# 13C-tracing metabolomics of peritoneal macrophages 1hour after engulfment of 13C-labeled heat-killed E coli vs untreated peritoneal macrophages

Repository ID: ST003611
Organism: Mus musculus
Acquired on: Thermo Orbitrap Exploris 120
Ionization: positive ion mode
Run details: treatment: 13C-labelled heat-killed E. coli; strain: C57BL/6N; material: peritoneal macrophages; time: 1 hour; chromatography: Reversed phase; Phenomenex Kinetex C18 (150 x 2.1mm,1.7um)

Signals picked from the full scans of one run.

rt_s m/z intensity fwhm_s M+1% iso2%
230 300.920 3.6e5 5 - -
230 241.884 3.1e5 3 - -
230 318.792 2.6e5 4 - -
231 67.996 3.5e5 4 - -
231 199.949 2.3e5 4 - -
231 150.988 1.6e5 2 - -
231 310.162 4.8e5 4 - -
231 97.969 4.0e5 3 - -
231 272.914 3.3e5 5 - -
231 193.504 2.1e5 5 - -
231 172.991 1.5e5 7 - -
231 89.509 7.7e5 4 - -
231 150.996 4.0e5 10 - -
231 77.001 3.9e5 3 - -
231 166.991 3.8e5 9 - -
231 247.943 3.6e5 9 - -
231 191.001 3.5e5 4 - -
231 110.030 3.2e5 2 - -
231 91.028 2.6e5 9 - -
231 69.994 2.5e5 4 - -
231 158.972 2.0e5 4 - -
231 140.991 1.7e5 3 - -
231 196.997 1.7e5 2 - -
231 91.505 1.2e6 4 - -
231 149.988 8.7e5 7 - -
231 524.371 2.8e5 4 - -
231 155.975 2.7e5 4 - -
231 110.034 2.5e5 2 - -
231 355.876 1.5e5 4 - -
232 125.964 3.9e5 8 - -
232 182.976 2.4e5 6 - -
232 89.003 2.2e5 2 - -
232 125.536 1.7e5 3 - -
232 182.973 1.1e5 2 - -
232 138.480 6.9e5 6 - -
232 98.016 5.6e5 2 - -
232 154.995 4.4e5 6 - -
232 143.959 3.8e5 2 - -
232 154.994 3.6e5 2 - -
232 183.021 1.3e5 5 - -
